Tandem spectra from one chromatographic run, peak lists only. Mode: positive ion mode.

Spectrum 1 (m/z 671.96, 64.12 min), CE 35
m/z=411.24, I=41
m/z=426.02, I=33
m/z=454.92, I=32
m/z=467.26, I=44
m/z=489.50, I=66
m/z=491.00, I=32
m/z=501.19, I=37
m/z=532.26, I=32
m/z=541.24, I=33
m/z=543.46, I=31
m/z=567.31, I=54
m/z=575.94, I=50
m/z=597.59, I=64
m/z=609.34, I=29
m/z=617.55, I=32
m/z=652.10, I=37
m/z=653.19, I=69
m/z=654.46, I=100

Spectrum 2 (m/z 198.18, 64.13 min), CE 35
m/z=68.88, I=52
m/z=71.93, I=23
m/z=78.92, I=20
m/z=80.85, I=53
m/z=82.95, I=90
m/z=85.96, I=21
m/z=92.95, I=39
m/z=94.96, I=48
m/z=96.82, I=100
m/z=99.88, I=31
m/z=106.95, I=65
m/z=110.98, I=41
m/z=113.92, I=27
m/z=120.99, I=64
m/z=124.99, I=19
m/z=128.03, I=23
m/z=167.85, I=18
m/z=180.10, I=59

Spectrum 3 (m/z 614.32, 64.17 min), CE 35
m/z=181.25, I=23
m/z=285.14, I=48
m/z=304.26, I=22
m/z=305.35, I=18
m/z=354.84, I=32
m/z=403.19, I=24
m/z=476.13, I=19
m/z=481.57, I=39
m/z=509.42, I=32
m/z=512.93, I=31
m/z=518.11, I=31
m/z=553.93, I=72
m/z=570.56, I=54
m/z=571.36, I=20
m/z=573.17, I=51
m/z=577.76, I=29
m/z=596.30, I=100
m/z=597.33, I=47

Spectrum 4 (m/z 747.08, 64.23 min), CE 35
m/z=307.00, I=20
m/z=328.35, I=38
m/z=339.29, I=21
m/z=359.29, I=36
m/z=419.06, I=35
m/z=510.31, I=21
m/z=519.96, I=20
m/z=539.63, I=24
m/z=566.10, I=52
m/z=626.64, I=46
m/z=634.81, I=19
m/z=635.82, I=66
m/z=647.44, I=36
m/z=652.73, I=30
m/z=670.16, I=26
m/z=701.50, I=100
m/z=723.59, I=90
m/z=729.42, I=59

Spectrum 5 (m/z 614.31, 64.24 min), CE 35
m/z=292.54, I=22
m/z=303.20, I=14
m/z=316.63, I=18
m/z=397.39, I=21
m/z=441.43, I=15
m/z=480.19, I=15
m/z=515.55, I=15
m/z=529.09, I=22
m/z=539.18, I=33
m/z=552.66, I=16
m/z=555.45, I=15
m/z=557.11, I=15
m/z=565.41, I=49
m/z=568.33, I=21
m/z=578.37, I=16
m/z=580.09, I=14
m/z=596.12, I=100
m/z=597.01, I=33

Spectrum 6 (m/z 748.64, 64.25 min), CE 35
m/z=431.22, I=44
m/z=560.17, I=34
m/z=561.34, I=19
m/z=576.71, I=47
m/z=577.37, I=89
m/z=597.49, I=21
m/z=622.05, I=19
m/z=645.98, I=26
m/z=648.99, I=40
m/z=650.48, I=47
m/z=681.09, I=22
m/z=690.20, I=28
m/z=691.37, I=40
m/z=694.15, I=43
m/z=701.71, I=100
m/z=711.92, I=24
m/z=730.42, I=84
m/z=733.82, I=21

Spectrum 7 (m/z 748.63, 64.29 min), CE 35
m/z=321.37, I=23
m/z=346.29, I=31
m/z=358.56, I=17
m/z=370.13, I=31
m/z=383.46, I=65
m/z=439.49, I=55
m/z=586.37, I=18
m/z=627.98, I=28
m/z=632.09, I=100
m/z=637.13, I=31
m/z=641.33, I=17
m/z=647.19, I=29
m/z=691.36, I=25
m/z=694.12, I=21
m/z=710.50, I=35
m/z=713.18, I=36
m/z=715.97, I=18
m/z=730.17, I=49

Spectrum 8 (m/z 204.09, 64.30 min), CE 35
m/z=83.81, I=3
m/z=95.85, I=26
m/z=96.83, I=5
m/z=109.91, I=3
m/z=113.95, I=77
m/z=125.92, I=54
m/z=126.97, I=6
m/z=137.96, I=35
m/z=143.92, I=47
m/z=144.97, I=5
m/z=150.02, I=10
m/z=155.92, I=23
m/z=161.94, I=6
m/z=167.94, I=100
m/z=186.04, I=51

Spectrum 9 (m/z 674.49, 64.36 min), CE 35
m/z=280.65, I=12
m/z=297.87, I=22
m/z=316.22, I=100
m/z=317.29, I=19
m/z=323.13, I=13
m/z=457.35, I=10
m/z=500.09, I=15
m/z=520.42, I=25
m/z=558.64, I=13
m/z=563.88, I=20
m/z=566.10, I=20
m/z=571.03, I=13
m/z=612.76, I=34
m/z=613.65, I=13
m/z=627.75, I=10
m/z=637.83, I=28
m/z=656.10, I=15
m/z=656.91, I=32

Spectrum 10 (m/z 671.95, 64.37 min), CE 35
m/z=286.61, I=17
m/z=316.01, I=33
m/z=317.33, I=18
m/z=379.41, I=19
m/z=401.28, I=20
m/z=455.10, I=17
m/z=474.34, I=22
m/z=476.63, I=18
m/z=491.84, I=25
m/z=525.28, I=30
m/z=541.27, I=24
m/z=567.15, I=27
m/z=581.31, I=39
m/z=625.38, I=23
m/z=636.78, I=17
m/z=639.33, I=17
m/z=649.16, I=28
m/z=653.94, I=100

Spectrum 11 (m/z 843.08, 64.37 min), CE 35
m/z=316.45, I=100
m/z=467.32, I=14
m/z=551.36, I=18
m/z=659.65, I=15
m/z=697.28, I=10
m/z=715.34, I=18
m/z=720.33, I=25
m/z=740.75, I=33
m/z=764.57, I=19
m/z=769.27, I=23
m/z=773.73, I=35
m/z=797.67, I=25
m/z=798.45, I=10
m/z=811.37, I=19
m/z=823.70, I=25
m/z=825.23, I=87
m/z=831.26, I=55
m/z=842.85, I=49

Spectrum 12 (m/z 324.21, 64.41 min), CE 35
m/z=212.08, I=3
m/z=268.14, I=100

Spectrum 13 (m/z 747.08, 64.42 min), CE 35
m/z=280.40, I=4
m/z=302.91, I=4
m/z=313.52, I=4
m/z=316.33, I=100
m/z=317.31, I=4
m/z=338.23, I=4
m/z=470.29, I=4
m/z=475.16, I=4
m/z=503.04, I=3
m/z=566.72, I=5
m/z=727.83, I=8
m/z=728.82, I=12

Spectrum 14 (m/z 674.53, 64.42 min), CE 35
m/z=256.15, I=4
m/z=280.40, I=3
m/z=298.20, I=6
m/z=316.29, I=100
m/z=353.13, I=3
m/z=367.59, I=3
m/z=398.45, I=5
m/z=404.28, I=5
m/z=442.49, I=4
m/z=456.04, I=3
m/z=522.18, I=6
m/z=529.93, I=6
m/z=531.52, I=4
m/z=545.89, I=3
m/z=616.06, I=12
m/z=628.04, I=8
m/z=633.44, I=4
m/z=656.42, I=36

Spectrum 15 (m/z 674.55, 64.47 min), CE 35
m/z=262.29, I=4
m/z=280.33, I=4
m/z=298.51, I=5
m/z=312.14, I=4
m/z=316.39, I=100
m/z=461.20, I=4
m/z=498.90, I=6
m/z=511.36, I=10
m/z=559.13, I=3
m/z=596.34, I=4
m/z=627.98, I=3
m/z=630.70, I=8
m/z=644.79, I=4
m/z=655.16, I=6
m/z=656.40, I=16

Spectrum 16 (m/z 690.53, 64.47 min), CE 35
m/z=265.06, I=3
m/z=280.46, I=4
m/z=298.36, I=6
m/z=316.35, I=100
m/z=317.38, I=17
m/z=357.38, I=4
m/z=456.46, I=5
m/z=484.37, I=3
m/z=486.22, I=4
m/z=609.87, I=7
m/z=612.15, I=3
m/z=634.05, I=6
m/z=643.13, I=8
m/z=644.14, I=5
m/z=654.10, I=9
m/z=655.38, I=3
m/z=672.17, I=8
m/z=673.16, I=5

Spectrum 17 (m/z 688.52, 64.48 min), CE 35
m/z=280.11, I=4
m/z=298.25, I=4
m/z=316.26, I=100
m/z=664.64, I=4
m/z=670.17, I=10
m/z=670.92, I=6

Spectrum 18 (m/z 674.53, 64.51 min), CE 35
m/z=264.47, I=6
m/z=316.24, I=100
m/z=329.98, I=3
m/z=414.51, I=6
m/z=462.35, I=5
m/z=482.30, I=5
m/z=519.59, I=3
m/z=531.49, I=4
m/z=539.09, I=11
m/z=615.35, I=12
m/z=639.39, I=13
m/z=655.90, I=8
m/z=657.01, I=5
m/z=660.78, I=9

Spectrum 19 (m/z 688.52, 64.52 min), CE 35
m/z=280.35, I=7
m/z=281.36, I=3
m/z=298.63, I=3
m/z=316.23, I=100
m/z=422.68, I=12
m/z=563.30, I=4
m/z=614.69, I=3
m/z=660.89, I=4
m/z=670.45, I=5
m/z=679.84, I=5

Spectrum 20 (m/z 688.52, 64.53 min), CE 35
m/z=298.56, I=4
m/z=316.27, I=100
m/z=406.51, I=4
m/z=435.26, I=5
m/z=467.08, I=5
m/z=472.73, I=4
m/z=518.52, I=7
m/z=597.91, I=4
m/z=633.01, I=7
m/z=644.73, I=12
m/z=654.18, I=6
m/z=666.84, I=5
m/z=671.72, I=3
m/z=672.48, I=5
m/z=682.71, I=4

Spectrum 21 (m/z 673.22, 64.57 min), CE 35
m/z=239.22, I=9
m/z=265.94, I=9
m/z=303.36, I=10
m/z=316.29, I=100
m/z=419.26, I=8
m/z=434.86, I=10
m/z=479.31, I=8
m/z=545.13, I=7
m/z=569.21, I=9
m/z=597.00, I=10
m/z=613.48, I=9
m/z=626.81, I=7
m/z=630.57, I=8
m/z=636.30, I=7
m/z=654.19, I=12
m/z=655.28, I=42
m/z=658.73, I=8
m/z=662.65, I=27

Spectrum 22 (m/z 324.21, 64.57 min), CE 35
m/z=268.16, I=100

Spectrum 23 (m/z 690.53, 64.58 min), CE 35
m/z=262.28, I=4
m/z=280.54, I=11
m/z=296.29, I=7
m/z=298.20, I=15
m/z=299.40, I=6
m/z=316.34, I=100
m/z=317.38, I=19
m/z=519.60, I=4
m/z=527.89, I=5
m/z=548.17, I=4
m/z=555.97, I=5
m/z=569.42, I=4
m/z=582.22, I=9
m/z=594.91, I=7
m/z=600.61, I=10
m/z=645.83, I=6
m/z=654.40, I=11
m/z=672.29, I=6

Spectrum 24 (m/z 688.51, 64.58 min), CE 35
m/z=268.40, I=4
m/z=315.64, I=11
m/z=316.27, I=100
m/z=367.12, I=4
m/z=395.08, I=4
m/z=413.35, I=4
m/z=426.09, I=3
m/z=514.18, I=7
m/z=582.41, I=6
m/z=606.99, I=4
m/z=613.44, I=4
m/z=616.37, I=8
m/z=617.02, I=3
m/z=626.58, I=10
m/z=631.77, I=7
m/z=650.42, I=6
m/z=670.06, I=29
m/z=679.04, I=9

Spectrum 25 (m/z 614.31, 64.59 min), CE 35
m/z=221.24, I=26
m/z=256.80, I=18
m/z=316.30, I=100
m/z=349.51, I=25
m/z=424.93, I=21
m/z=434.29, I=20
m/z=507.57, I=20
m/z=522.40, I=22
m/z=533.59, I=19
m/z=540.65, I=65
m/z=553.75, I=45
m/z=560.75, I=43
m/z=568.79, I=29
m/z=596.33, I=63
m/z=597.30, I=29
m/z=604.71, I=29
m/z=605.95, I=32
m/z=614.54, I=21

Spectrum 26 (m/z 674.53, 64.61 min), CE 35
m/z=298.44, I=9
m/z=316.31, I=100
m/z=358.46, I=3
m/z=444.36, I=7
m/z=465.88, I=4
m/z=488.37, I=11
m/z=514.18, I=7
m/z=528.76, I=5
m/z=542.05, I=4
m/z=569.21, I=3
m/z=609.88, I=5
m/z=616.38, I=4
m/z=628.02, I=5
m/z=630.13, I=3
m/z=638.13, I=9
m/z=641.82, I=9
m/z=647.77, I=7
m/z=656.28, I=4

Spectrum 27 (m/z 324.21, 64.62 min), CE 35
m/z=212.00, I=3
m/z=268.14, I=100

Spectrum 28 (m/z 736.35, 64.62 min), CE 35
m/z=282.37, I=10
m/z=300.26, I=100
m/z=303.06, I=4
m/z=316.06, I=6
m/z=317.30, I=6
m/z=318.21, I=3
m/z=536.46, I=3
m/z=542.47, I=5
m/z=560.36, I=77
m/z=591.88, I=5
m/z=635.52, I=4
m/z=691.98, I=4
m/z=699.88, I=7
m/z=718.26, I=15

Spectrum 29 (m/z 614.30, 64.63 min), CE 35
m/z=178.30, I=43
m/z=316.28, I=90
m/z=407.57, I=43
m/z=414.97, I=60
m/z=506.65, I=85
m/z=521.65, I=48
m/z=524.12, I=52
m/z=532.97, I=70
m/z=534.95, I=43
m/z=553.21, I=43
m/z=554.52, I=71
m/z=568.02, I=63
m/z=591.86, I=47
m/z=593.34, I=39
m/z=595.78, I=88
m/z=596.71, I=59
m/z=599.67, I=45
m/z=602.92, I=100

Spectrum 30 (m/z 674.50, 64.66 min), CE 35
m/z=304.29, I=18
m/z=316.32, I=100
m/z=459.12, I=20
m/z=480.91, I=22
m/z=503.14, I=38
m/z=515.81, I=26
m/z=526.40, I=37
m/z=584.56, I=16
m/z=610.81, I=25
m/z=614.14, I=19
m/z=627.48, I=15
m/z=630.47, I=18
m/z=638.41, I=25
m/z=640.95, I=22
m/z=645.85, I=25
m/z=647.06, I=34
m/z=656.23, I=77
m/z=657.50, I=20

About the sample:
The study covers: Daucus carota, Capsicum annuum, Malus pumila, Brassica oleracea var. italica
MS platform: LTQ-FT (Thermo Fisher Scientific)
This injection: isolate: KDRI2022_SE62_KP011; organism: Citrus sinensis; tissue: peeled fruit
Project: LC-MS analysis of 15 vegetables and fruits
